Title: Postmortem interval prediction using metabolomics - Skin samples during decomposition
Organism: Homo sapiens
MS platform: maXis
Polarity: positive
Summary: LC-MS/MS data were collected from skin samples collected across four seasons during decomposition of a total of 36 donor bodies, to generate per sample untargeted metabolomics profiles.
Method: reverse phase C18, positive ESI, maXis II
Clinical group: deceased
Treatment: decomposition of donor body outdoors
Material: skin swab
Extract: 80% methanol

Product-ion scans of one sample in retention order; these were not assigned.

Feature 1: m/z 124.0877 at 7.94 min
123.0955 / 8
124.0877 / 100

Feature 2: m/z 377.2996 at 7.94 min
121.0943 / 6
132.9868 / 3
135.0892 / 8
137.1310 / 7
151.0993 / 10
181.1282 / 8
199.1881 / 3
235.1857 / 7
263.1448 / 2
349.1786 / 2
358.3514 / 5
375.2541 / 8
375.2830 / 10
375.4437 / 3
377.2995 / 100

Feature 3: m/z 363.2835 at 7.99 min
120.0738 / 7
145.0879 / 5
149.0251 / 7
155.0909 / 5
157.1000 / 8
163.0776 / 7
164.0811 / 7
169.0911 / 6
185.1361 / 8
197.1274 / 10
211.1268 / 6
213.1685 / 4
239.1447 / 6
245.2255 / 6
297.2483 / 3
298.2038 / 4
305.2507 / 4
361.2345 / 6
363.2818 / 100

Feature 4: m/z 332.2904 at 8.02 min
109.1022 / 6
149.0612 / 20
151.0966 / 5
177.8650 / 5
211.1673 / 12
332.2878 / 100

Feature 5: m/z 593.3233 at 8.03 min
91.0569 / 11
139.1176 / 12
140.1123 / 11
167.1221 / 9
175.0891 / 10
275.1991 / 12
277.2184 / 15
278.2169 / 11
279.2391 / 29
291.1975 / 11
293.2008 / 30
294.2217 / 19
294.2523 / 10
295.2314 / 14
311.2184 / 12
312.1828 / 10
537.2603 / 16
573.4611 / 10
590.4189 / 22
591.4163 / 14
591.4772 / 10
593.3228 / 100

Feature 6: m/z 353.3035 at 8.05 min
95.0822 / 10
97.1001 / 9
121.0989 / 17
123.1259 / 8
137.1197 / 8
141.1277 / 26
149.0623 / 10
159.0990 / 9
167.1023 / 9
169.1330 / 13
169.1615 / 34
183.1370 / 67
233.2275 / 11
251.1932 / 14
251.2319 / 37
252.2397 / 11
261.2057 / 12
262.2137 / 10
279.2297 / 100
280.2346 / 29
281.2440 / 9
331.3087 / 8

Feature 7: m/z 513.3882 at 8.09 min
161.1259 / 39
175.1434 / 46
203.1833 / 72
213.0936 / 47
213.1855 / 43
217.1390 / 48
231.0531 / 41
235.2009 / 47
247.2375 / 40
249.1719 / 46
255.2218 / 39
259.1578 / 39
263.2003 / 54
309.0916 / 43
339.2472 / 40
341.2666 / 37
355.2140 / 39
492.3806 / 58
496.3926 / 43
497.3898 / 42
511.3847 / 100
511.4429 / 37

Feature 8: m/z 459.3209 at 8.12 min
149.1326 / 10
157.1094 / 14
169.0750 / 15
175.1474 / 17
189.1609 / 11
194.1177 / 13
213.1526 / 11
222.1508 / 15
233.1519 / 15
243.2132 / 24
291.2255 / 10
297.2391 / 11
297.2636 / 11
423.3332 / 11
424.3742 / 12
439.3386 / 25
439.3667 / 37
440.3408 / 16
444.3941 / 11
456.3652 / 12
457.3572 / 29
459.3269 / 100

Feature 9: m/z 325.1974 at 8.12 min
127.1141 / 18
129.0835 / 24
219.1794 / 6
277.2314 / 11
284.2267 / 7
284.2635 / 11
285.2840 / 16
305.2263 / 10
307.2058 / 11
323.2264 / 10
323.2943 / 14
325.1996 / 100

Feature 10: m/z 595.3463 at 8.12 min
95.0509 / 33
105.0661 / 33
149.0924 / 35
165.1213 / 42
191.1064 / 52
205.1271 / 40
213.1723 / 35
227.1603 / 33
238.1139 / 37
277.2598 / 36
279.2326 / 40
283.2842 / 40
293.2138 / 37
293.2518 / 41
297.2478 / 69
379.2793 / 53
575.4494 / 39
578.4828 / 44
592.4068 / 34
593.4319 / 51
593.4828 / 81
595.3506 / 100

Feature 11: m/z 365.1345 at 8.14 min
96.0734 / 6
109.0982 / 2
183.0498 / 4
211.1540 / 6
236.9822 / 4
241.1820 / 5
243.1053 / 8
249.2319 / 6
270.2361 / 6
273.2539 / 6
278.2077 / 2
325.2009 / 3
351.1373 / 5
363.3506 / 11
365.1301 / 100

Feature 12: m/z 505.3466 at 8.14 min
85.0692 / 66
123.1139 / 100
133.1002 / 76
147.1190 / 75
175.1460 / 86
183.1013 / 70
225.1464 / 85
245.1239 / 69
253.1612 / 71
253.2232 / 76
259.0591 / 68
309.2763 / 86
312.2632 / 69
367.1550 / 76
374.1714 / 72
379.3274 / 81
463.3573 / 95
485.3519 / 70
488.4406 / 66
502.4369 / 68
503.3463 / 80
503.3971 / 92

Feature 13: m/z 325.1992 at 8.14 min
107.0870 / 15
133.0967 / 12
142.1136 / 11
143.0909 / 13
246.2028 / 7
265.2560 / 17
267.1414 / 11
307.1642 / 9
323.1515 / 15
323.1938 / 12
323.3352 / 13
325.1948 / 100

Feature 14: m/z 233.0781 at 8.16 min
173.0561 / 12
233.0754 / 100

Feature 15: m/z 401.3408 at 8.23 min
95.0838 / 53
127.0706 / 43
145.0964 / 29
159.1192 / 64
164.1406 / 34
173.1275 / 52
175.1172 / 32
178.1747 / 45
182.1301 / 34
193.0580 / 34
202.0890 / 46
228.1834 / 47
243.1573 / 35
244.2215 / 30
245.1300 / 34
258.2221 / 37
299.1676 / 30
299.2788 / 63
365.3090 / 53
383.3106 / 38
399.2984 / 80
399.3601 / 100

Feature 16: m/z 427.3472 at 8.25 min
83.1166 / 21
107.0847 / 21
108.0906 / 21
151.1164 / 19
163.1074 / 18
165.1063 / 23
175.0695 / 19
187.1489 / 36
191.1703 / 34
205.1961 / 88
207.1814 / 25
217.1889 / 38
218.1936 / 23
221.1947 / 23
233.1918 / 25
243.2116 / 34
245.2218 / 24
285.2638 / 41
330.2820 / 23
407.3727 / 25
409.3266 / 19
425.3712 / 100

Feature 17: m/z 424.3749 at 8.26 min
95.0877 / 27
107.0902 / 23
109.1064 / 25
123.1118 / 29
133.1014 / 25
145.0997 / 30
147.1186 / 22
163.1447 / 30
177.1635 / 35
180.9822 / 31
189.1697 / 28
191.1788 / 23
199.0011 / 26
201.1563 / 23
205.1924 / 100
206.1995 / 29
217.1953 / 31
221.1966 / 25
229.1952 / 24
245.2211 / 48
270.2424 / 22
424.3764 / 50

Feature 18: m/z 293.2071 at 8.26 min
95.0531 / 14
97.9740 / 11
109.0801 / 17
161.0855 / 25
162.1269 / 19
163.1098 / 14
165.1280 / 22
189.0980 / 18
213.1554 / 16
220.1522 / 22
226.8076 / 10
266.9137 / 12
275.1368 / 13
276.2383 / 15
277.2095 / 11
290.1470 / 7
293.2092 / 100

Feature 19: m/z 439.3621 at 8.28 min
137.0955 / 3
155.1424 / 3
164.0835 / 4
168.1436 / 4
175.1430 / 5
176.1525 / 4
181.1031 / 3
191.1671 / 3
197.1352 / 3
204.1850 / 3
207.1757 / 5
219.1351 / 3
233.1506 / 7
233.1795 / 3
265.1736 / 3
267.0691 / 3
301.2359 / 3
302.2275 / 3
333.3019 / 3
341.2477 / 4
421.3637 / 4
439.3604 / 100

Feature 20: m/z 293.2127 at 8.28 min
105.0742 / 19
149.1338 / 18
163.1079 / 31
215.1754 / 17
275.2134 / 19
277.2217 / 44
291.1773 / 17
293.2114 / 100

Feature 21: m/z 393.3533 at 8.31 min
83.0804 / 23
93.0727 / 26
121.1059 / 16
133.0972 / 17
139.1520 / 16
155.1627 / 25
171.1122 / 17
173.1323 / 27
201.1234 / 26
207.2237 / 18
209.1661 / 18
215.1939 / 19
239.1826 / 27
241.1744 / 17
253.1786 / 21
255.2125 / 24
282.2612 / 17
283.2501 / 18
297.2284 / 18
352.3470 / 25
391.2021 / 23
393.3475 / 100

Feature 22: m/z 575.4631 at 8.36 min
95.0833 / 21
136.1229 / 19
176.1481 / 21
183.1346 / 22
189.0711 / 26
189.1120 / 29
201.1204 / 26
209.1547 / 21
263.2204 / 19
277.1645 / 23
277.2105 / 98
278.2140 / 34
279.1794 / 29
279.2345 / 100
293.2064 / 24
295.1826 / 19
295.2300 / 77
297.2418 / 53
347.3313 / 20
403.3593 / 94
557.4608 / 26
575.4574 / 33

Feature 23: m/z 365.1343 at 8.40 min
97.1046 / 9
111.1169 / 6
126.1297 / 7
171.1052 / 7
180.1506 / 6
194.1623 / 6
195.1337 / 7
252.2409 / 5
263.2438 / 12
265.2331 / 6
279.2346 / 4
281.0905 / 4
282.2522 / 6
288.2738 / 6
299.2746 / 6
349.2418 / 7
361.4337 / 4
363.2585 / 11
363.2976 / 2
365.1311 / 100

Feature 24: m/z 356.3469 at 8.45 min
111.9550 / 5
121.9739 / 3
191.1709 / 12
275.1667 / 12
277.1970 / 12
280.2898 / 16
299.2376 / 11
318.2106 / 13
321.3194 / 18
337.2594 / 9
338.3465 / 24
354.3159 / 11
356.3473 / 100

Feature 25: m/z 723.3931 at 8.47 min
98.9404 / 6
183.1471 / 6
237.1178 / 6
277.1956 / 6
293.1159 / 6
296.2305 / 7
309.2153 / 6
368.1588 / 7
428.3302 / 6
481.1237 / 7
499.1411 / 8
535.3978 / 6
555.2076 / 8
611.2267 / 6
621.3174 / 9
667.3058 / 8
667.3389 / 12
668.3227 / 17
720.5254 / 8
720.5757 / 9
721.4067 / 16
723.3873 / 100

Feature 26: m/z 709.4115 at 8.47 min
113.0994 / 15
143.0990 / 22
163.1098 / 24
164.1136 / 16
187.1091 / 20
254.1248 / 15
294.2259 / 16
362.2394 / 20
365.1346 / 40
371.2897 / 25
394.2566 / 15
413.2904 / 15
432.2136 / 16
467.1239 / 16
605.3276 / 19
689.4518 / 21
692.5798 / 17
707.2856 / 22
707.3859 / 66
707.4238 / 60
707.5291 / 19
709.4136 / 100

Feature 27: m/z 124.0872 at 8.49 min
123.0994 / 7
124.0676 / 13
124.0882 / 100

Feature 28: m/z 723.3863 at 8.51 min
102.0576 / 8
130.0927 / 9
181.1270 / 8
190.1543 / 10
242.1856 / 9
259.2256 / 10
274.2077 / 10
296.2510 / 9
325.1463 / 9
331.2242 / 8
350.1104 / 9
367.1472 / 9
407.2548 / 8
465.2024 / 10
556.2269 / 11
611.2353 / 13
611.2865 / 10
662.4970 / 8
667.3240 / 26
702.5821 / 9
721.4891 / 9
723.3884 / 100

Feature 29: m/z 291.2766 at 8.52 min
95.0494 / 77
99.0830 / 91
105.0793 / 25
151.1068 / 49
163.1089 / 100
291.2798 / 63

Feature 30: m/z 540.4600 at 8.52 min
156.0952 / 11
158.1147 / 12
174.1189 / 14
224.1853 / 19
228.1173 / 11
246.1216 / 11
257.1785 / 12
258.1832 / 13
265.1898 / 12
271.2473 / 12
281.2943 / 28
282.2720 / 100
299.2862 / 19
299.3055 / 25
300.2796 / 12
505.4873 / 11
522.3743 / 12
523.3956 / 11
537.3464 / 12
537.5340 / 39
538.5363 / 34
540.4664 / 42

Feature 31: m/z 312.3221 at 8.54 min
149.0624 / 10
149.1521 / 4
207.1153 / 10
229.1908 / 13
231.2123 / 11
265.2122 / 12
272.9840 / 6
276.1944 / 6
292.1974 / 3
293.1565 / 14
293.2128 / 10
294.2178 / 6
310.2888 / 5
312.3187 / 100

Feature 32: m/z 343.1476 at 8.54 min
98.0684 / 12
98.1305 / 9
105.0359 / 25
109.1022 / 11
141.8192 / 8
161.0948 / 7
163.0153 / 9
163.0765 / 32
164.0805 / 11
285.2707 / 15
308.2728 / 7
340.3604 / 6
341.2504 / 22
341.2982 / 9
341.3542 / 100

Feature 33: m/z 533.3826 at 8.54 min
85.1012 / 18
175.1358 / 12
183.2172 / 14
209.0669 / 13
233.1090 / 12
233.1544 / 12
250.1422 / 18
251.2045 / 22
269.1752 / 12
277.2194 / 18
283.2747 / 13
296.2855 / 12
299.2880 / 15
305.0951 / 14
306.2141 / 21
311.1754 / 12
324.2790 / 19
414.3287 / 12
513.4433 / 12
516.4773 / 16
531.3829 / 38
533.3776 / 100

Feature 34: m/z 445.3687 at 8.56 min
85.1011 / 14
97.0684 / 19
107.0915 / 18
123.1076 / 16
130.1248 / 16
133.1040 / 17
160.1234 / 18
163.0794 / 30
165.0926 / 27
167.0600 / 14
167.0791 / 34
190.0975 / 17
203.1779 / 21
205.1268 / 20
231.1408 / 18
294.2139 / 14
407.4264 / 15
427.3651 / 62
430.3875 / 19
443.2267 / 16
443.3086 / 26
445.3748 / 100

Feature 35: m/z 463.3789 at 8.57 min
95.0894 / 65
111.0328 / 72
111.0944 / 50
111.1247 / 91
121.1054 / 53
139.1172 / 65
173.0998 / 46
183.0604 / 100
184.1703 / 62
185.1571 / 65
195.1173 / 50
246.1604 / 54
352.2275 / 50
377.2190 / 62
402.3403 / 58
417.3700 / 55
423.2682 / 70
423.3102 / 45
445.3577 / 62
460.3059 / 46
461.3426 / 90
461.3723 / 58

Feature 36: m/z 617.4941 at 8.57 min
191.1732 / 5
221.1108 / 5
225.1622 / 7
235.1329 / 6
252.2347 / 7
273.2031 / 6
295.2253 / 7
319.2014 / 5
319.2288 / 6
321.1353 / 5
333.1812 / 5
333.2133 / 5
335.2161 / 16
369.2135 / 5
393.1817 / 5
395.3053 / 6
409.3239 / 5
427.2380 / 5
427.3073 / 5
480.3326 / 6
615.3769 / 11
615.4644 / 100

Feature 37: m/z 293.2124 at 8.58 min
95.0511 / 20
97.0677 / 37
110.1073 / 24
120.0949 / 28
137.0943 / 43
139.1031 / 15
151.1173 / 31
165.0986 / 19
165.1335 / 15
173.0879 / 19
177.1288 / 24
189.1247 / 12
191.1586 / 30
231.1668 / 21
236.1502 / 8
239.1585 / 24
247.1940 / 10
259.1920 / 13
275.2032 / 39
277.2273 / 28
293.2159 / 100

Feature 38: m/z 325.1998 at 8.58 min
91.0504 / 9
95.0796 / 12
131.1029 / 8
181.1104 / 8
201.9316 / 5
251.1712 / 9
256.2544 / 14
267.1372 / 9
289.2914 / 13
307.2861 / 9
325.1999 / 100

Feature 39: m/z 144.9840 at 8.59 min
105.0754 / 21
121.9669 / 100
122.1497 / 8

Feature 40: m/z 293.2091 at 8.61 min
95.0501 / 71
151.1096 / 61
155.0875 / 66
163.1113 / 66
165.0913 / 31
194.1268 / 52
209.1268 / 72
223.1341 / 61
224.1499 / 58
231.2079 / 39
247.1875 / 58
249.2183 / 46
275.1044 / 38
275.2031 / 78
277.2162 / 100

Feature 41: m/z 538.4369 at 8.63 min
93.0469 / 31
115.0716 / 25
142.0730 / 25
183.1762 / 25
199.1035 / 22
224.1353 / 23
224.2035 / 100
226.1623 / 22
251.1234 / 25
253.1475 / 21
256.1905 / 22
258.1475 / 34
258.1954 / 40
260.0683 / 28
277.1837 / 49
281.2827 / 22
282.2812 / 75
298.1983 / 29
324.3059 / 24
522.4535 / 30
523.3870 / 26
536.4574 / 21

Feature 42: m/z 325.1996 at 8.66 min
185.0130 / 9
224.1964 / 11
239.1393 / 10
272.2007 / 3
307.1921 / 14
307.2573 / 12
308.2478 / 8
310.1765 / 10
323.3002 / 4
325.1988 / 100

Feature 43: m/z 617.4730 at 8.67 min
95.0916 / 6
155.0897 / 5
173.1187 / 5
183.1366 / 5
193.0895 / 6
195.0933 / 7
199.1469 / 6
217.0646 / 5
247.2124 / 5
319.2104 / 8
320.2023 / 5
321.2418 / 9
322.2213 / 6
335.2001 / 16
335.2191 / 20
336.1922 / 7
336.2215 / 7
387.2859 / 5
412.3476 / 8
615.4644 / 40
615.5301 / 8
617.4735 / 100

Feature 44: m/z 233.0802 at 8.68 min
200.1267 / 6
233.0768 / 100

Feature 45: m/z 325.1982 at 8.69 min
111.1177 / 14
113.0930 / 14
213.0388 / 17
233.0396 / 20
250.0790 / 17
308.2198 / 11
323.2982 / 27
325.1934 / 100

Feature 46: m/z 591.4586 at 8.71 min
179.1741 / 29
183.1386 / 31
189.1089 / 30
226.1461 / 26
251.1967 / 32
275.1874 / 24
277.1829 / 31
277.2177 / 55
279.2265 / 50
289.2352 / 26
291.1893 / 24
293.1893 / 34
293.2121 / 40
295.2560 / 35
309.2397 / 58
321.2721 / 49
337.2753 / 66
338.2746 / 26
575.4512 / 34
588.4591 / 28
589.3698 / 43
589.4457 / 100

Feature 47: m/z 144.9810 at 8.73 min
121.9665 / 100

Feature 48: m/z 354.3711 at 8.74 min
139.1073 / 5
142.1143 / 4
156.1512 / 3
208.0253 / 2
240.0516 / 3
262.2681 / 2
282.0955 / 3
282.2343 / 2
284.2450 / 4
284.2914 / 11
285.3004 / 3
297.2104 / 2
325.8817 / 3
332.3185 / 4
335.2478 / 2
335.3210 / 2
352.3560 / 3
354.3661 / 100

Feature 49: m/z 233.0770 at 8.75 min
164.0644 / 100

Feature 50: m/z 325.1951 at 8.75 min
123.0838 / 77
263.2146 / 59
275.9066 / 19
289.2578 / 83
307.2632 / 68
323.2706 / 52
323.2962 / 100

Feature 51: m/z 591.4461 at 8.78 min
169.1171 / 18
189.1093 / 21
193.1172 / 21
223.1347 / 17
235.2047 / 15
279.2330 / 22
285.2558 / 16
293.1894 / 21
293.2289 / 18
308.2029 / 15
309.2404 / 61
311.2239 / 25
321.2376 / 20
321.2659 / 20
322.2854 / 26
337.2224 / 26
337.2657 / 24
338.2656 / 22
355.2539 / 15
589.3657 / 32
589.4576 / 45
591.4550 / 100

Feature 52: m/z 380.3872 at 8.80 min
114.0953 / 7
142.1232 / 9
148.1117 / 7
154.0943 / 8
162.0812 / 10
169.1196 / 14
201.1613 / 11
212.1934 / 5
216.9315 / 10
240.2370 / 7
260.1566 / 8
266.1028 / 9
279.2320 / 9
336.2979 / 8
340.3578 / 7
359.2114 / 9
378.3331 / 10
380.3882 / 100

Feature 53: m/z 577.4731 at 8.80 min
109.1046 / 10
165.1317 / 14
167.1463 / 11
177.1252 / 12
192.1475 / 11
195.1419 / 14
241.2016 / 10
241.9790 / 10
247.2454 / 22
254.9651 / 11
259.2047 / 13
265.2529 / 15
277.2145 / 83
278.2192 / 18
279.2298 / 13
295.1444 / 11
295.2245 / 100
296.2222 / 14
319.1932 / 24
575.3287 / 10
575.3743 / 18
575.4139 / 36

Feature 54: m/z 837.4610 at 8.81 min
309.1276 / 2
479.2227 / 3
505.2055 / 3
535.2972 / 2
551.2780 / 2
579.2783 / 2
580.2829 / 3
595.2012 / 4
635.3420 / 4
651.2566 / 2
669.2734 / 2
707.3194 / 3
725.3005 / 3
725.3441 / 2
726.3460 / 2
781.3325 / 2
781.4014 / 10
782.4055 / 2
835.3979 / 3
835.4808 / 10
835.5873 / 2
837.4600 / 100

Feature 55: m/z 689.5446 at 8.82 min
123.0828 / 52
147.0806 / 100
167.1311 / 49
169.1493 / 49
198.1914 / 54
261.2222 / 46
263.2356 / 46
265.2019 / 49
293.2169 / 53
380.2416 / 61
381.2959 / 51
407.3241 / 66
408.2776 / 57
409.3089 / 57
410.2962 / 62
428.3175 / 47
433.2303 / 46
488.3207 / 52
672.5284 / 77
686.5121 / 51
687.4678 / 87
687.5466 / 74

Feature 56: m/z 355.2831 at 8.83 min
118.0859 / 51
136.1255 / 53
142.1612 / 50
149.1377 / 67
179.1109 / 39
179.1736 / 49
187.8087 / 19
199.1844 / 51
215.1885 / 59
217.2516 / 17
235.2374 / 33
284.3159 / 74
337.1822 / 100
353.0310 / 17
353.2492 / 38
353.3261 / 71
353.3665 / 64

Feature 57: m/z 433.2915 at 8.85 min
179.0086 / 19
180.9474 / 13
195.0018 / 17
197.0052 / 20
198.9895 / 33
199.9644 / 32
212.9906 / 25
214.9892 / 17
216.0131 / 22
229.0082 / 41
232.9991 / 49
246.9975 / 23
265.1687 / 14
267.0861 / 14
281.1052 / 16
347.2773 / 16
388.3189 / 15
398.3521 / 16
430.3746 / 13
431.2658 / 19
431.3573 / 22
433.2909 / 100

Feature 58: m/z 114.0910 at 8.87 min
97.0315 / 17
114.0907 / 100

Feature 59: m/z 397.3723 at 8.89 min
93.0743 / 9
95.0843 / 8
96.0911 / 7
109.0896 / 7
123.1134 / 7
135.0857 / 11
185.1138 / 6
203.1664 / 9
207.1162 / 8
209.1328 / 7
210.1976 / 8
240.1438 / 6
253.1394 / 6
265.1763 / 8
291.3012 / 15
298.2607 / 8
300.2785 / 6
309.3156 / 100
310.3178 / 17
311.3181 / 14
395.3630 / 31
395.4142 / 6

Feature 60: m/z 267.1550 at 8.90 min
135.0962 / 20
173.0919 / 16
209.1261 / 19
238.2153 / 13
249.1433 / 26
251.1293 / 17
251.1994 / 28
267.1515 / 100

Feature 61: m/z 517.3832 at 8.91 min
187.1515 / 7
213.1648 / 6
215.1571 / 3
231.0973 / 10
231.1278 / 6
235.1060 / 12
235.1305 / 7
256.2469 / 8
299.0670 / 16
307.3074 / 7
318.2153 / 8
337.2443 / 6
371.3311 / 2
417.3680 / 15
441.2825 / 6
496.4568 / 4
506.6150 / 2
508.5176 / 4
517.3780 / 100

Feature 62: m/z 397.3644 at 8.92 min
95.0858 / 14
111.1147 / 13
113.1318 / 15
117.0752 / 13
128.1064 / 12
145.0905 / 9
145.1234 / 15
169.1563 / 17
173.1354 / 14
181.1780 / 10
183.1809 / 12
221.2248 / 11
222.2177 / 12
239.2355 / 12
291.3107 / 20
299.1682 / 13
309.2625 / 12
309.3135 / 100
310.3135 / 38
329.3108 / 11
395.2957 / 9
395.3668 / 23

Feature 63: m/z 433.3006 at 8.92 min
151.1302 / 11
172.1145 / 11
172.1661 / 11
179.0031 / 27
182.9581 / 15
194.9935 / 17
197.0137 / 22
210.9916 / 15
213.0000 / 20
228.9982 / 56
231.0027 / 23
232.9953 / 11
233.0148 / 12
247.0126 / 29
267.0909 / 19
282.1165 / 11
301.0993 / 11
352.1606 / 12
414.3940 / 11
431.3524 / 13
431.3717 / 17
433.3003 / 100
